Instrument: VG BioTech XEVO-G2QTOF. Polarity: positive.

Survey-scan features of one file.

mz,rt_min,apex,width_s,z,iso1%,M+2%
199.990,13.37,2.4e2,7,-,-,-
98.510,13.39,1.6e2,6,-,-,-
161.969,13.39,1.5e2,7,-,-,-
111.020,13.40,3.1e2,5,-,-,-
148.977,13.41,1.3e2,3,-,-,-
112.956,13.43,1.9e2,7,-,-,-
182.967,13.43,1.8e2,12,-,-,-
128.968,13.43,1.4e2,4,-,-,-
275.887,13.44,2.0e2,4,-,-,-
97.968,13.45,4.7e2,14,-,-,-
184.984,13.45,3.9e2,5,-,-,-
140.994,13.45,1.5e2,5,-,-,-
131.932,13.45,1.3e2,8,-,-,-
145.929,13.47,3.8e2,10,-,-,-
303.879,13.47,1.3e2,3,-,-,-
112.018,13.47,1.3e2,4,-,-,-
171.993,13.50,3.5e2,5,-,-,-
187.961,13.50,1.8e2,15,-,-,-
133.948,13.51,1.5e2,5,-,-,-
184.960,13.51,1.3e2,3,-,-,-
128.972,13.52,1.7e2,5,-,-,-
131.973,13.52,1.4e2,6,-,-,-
169.969,13.53,2.1e2,2,-,-,-
137.963,13.53,1.8e2,7,-,-,-
169.981,13.53,1.3e2,5,-,-,-
161.972,13.54,1.7e2,8,-,-,-
100.933,13.54,1.2e2,5,-,-,-
117.936,13.54,3.5e2,5,-,-,-
126.971,13.54,1.8e2,3,-,-,-
115.962,13.54,1.3e2,2,-,-,-
246.858,13.54,1.3e2,3,-,-,-
171.993,13.55,2.8e2,3,-,-,-
258.884,13.55,2.2e2,2,-,-,-
202.954,13.55,1.2e2,5,-,-,-
154.988,13.56,1.7e2,7,-,-,-
163.939,13.56,3.9e2,15,-,-,-
136.953,13.56,1.6e2,8,-,-,-
258.890,13.58,2.2e2,8,-,-,-
147.933,13.58,1.3e2,2,-,-,-
186.981,13.59,1.6e2,4,-,-,-
182.963,13.60,2.1e2,7,-,-,-
130.004,13.60,1.8e2,5,-,-,-
145.927,13.61,3.4e2,9,-,-,-
184.989,13.61,3.4e2,7,-,-,-
89.941,13.61,1.4e2,4,-,-,-
241.882,13.62,1.6e2,6,-,-,-
142.960,13.64,5.3e2,17,-,-,-
187.965,13.64,1.9e2,5,-,-,-
139.963,13.66,4.8e2,53,-,-,-
146.941,13.66,2.5e2,4,-,-,-
147.931,13.66,1.6e2,2,-,-,-
180.989,13.66,1.3e2,4,-,-,-
130.007,13.66,2.4e2,10,-,-,-
100.930,13.66,1.8e2,9,-,-,-
131.929,13.66,1.4e2,4,-,-,-
202.947,13.66,1.4e2,2,-,-,-
303.882,13.66,1.3e2,2,-,-,-
146.933,13.67,2.2e2,4,-,-,-
159.967,13.68,8.5e2,4,1,11,-
143.958,13.68,5.2e2,5,-,-,-
163.937,13.69,3.8e2,2,-,-,-
172.975,13.69,1.8e2,2,-,-,-
97.968,13.69,4.5e2,12,-,-,-
161.968,13.69,2.4e2,3,-,-,-
191.937,13.69,1.3e2,2,-,-,-
184.966,13.71,1.3e2,2,-,-,-
146.937,13.71,3.7e2,8,-,-,-
136.952,13.71,3.6e2,4,-,-,-
187.959,13.71,1.8e2,4,-,-,-
169.976,13.72,1.3e2,2,-,-,-
154.967,13.73,2.5e2,2,-,-,-
156.959,13.73,1.4e2,2,-,-,-
137.963,13.73,1.3e2,5,-,-,-
182.960,13.73,2.5e2,5,-,-,-
193.918,13.73,1.3e2,2,-,-,-
156.967,13.74,1.3e2,1,-,-,-
157.997,13.75,2.5e2,1,-,-,-
184.964,13.75,1.3e2,2,-,-,-
154.988,13.75,1.3e2,2,-,-,-
106.990,13.76,1.5e2,3,-,-,-
145.953,13.77,1.8e2,12,-,-,-
130.007,13.77,1.6e2,3,-,-,-
107.949,13.79,2.8e2,9,-,-,-
171.147,13.79,1.3e2,5,-,-,-
131.931,13.80,2.4e2,4,-,-,-
171.990,13.80,1.6e2,1,-,-,-
169.975,13.81,1.3e2,2,-,-,-
149.930,13.81,1.2e2,1,-,-,-
187.964,13.82,1.4e2,4,-,-,-
246.864,13.82,1.3e2,4,-,-,-
161.968,13.82,2.6e2,2,-,-,-
235.870,13.82,1.7e2,4,-,-,-
117.934,13.83,4.1e2,3,-,-,-
145.930,13.83,2.8e2,4,-,-,-
130.005,13.83,1.4e2,3,-,-,-
146.936,13.83,4.1e2,6,-,-,-
182.966,13.83,1.6e2,2,-,-,-
145.955,13.83,1.5e2,2,-,-,-
235.867,13.83,1.3e2,4,-,-,-
100.932,13.84,1.7e2,10,-,-,-
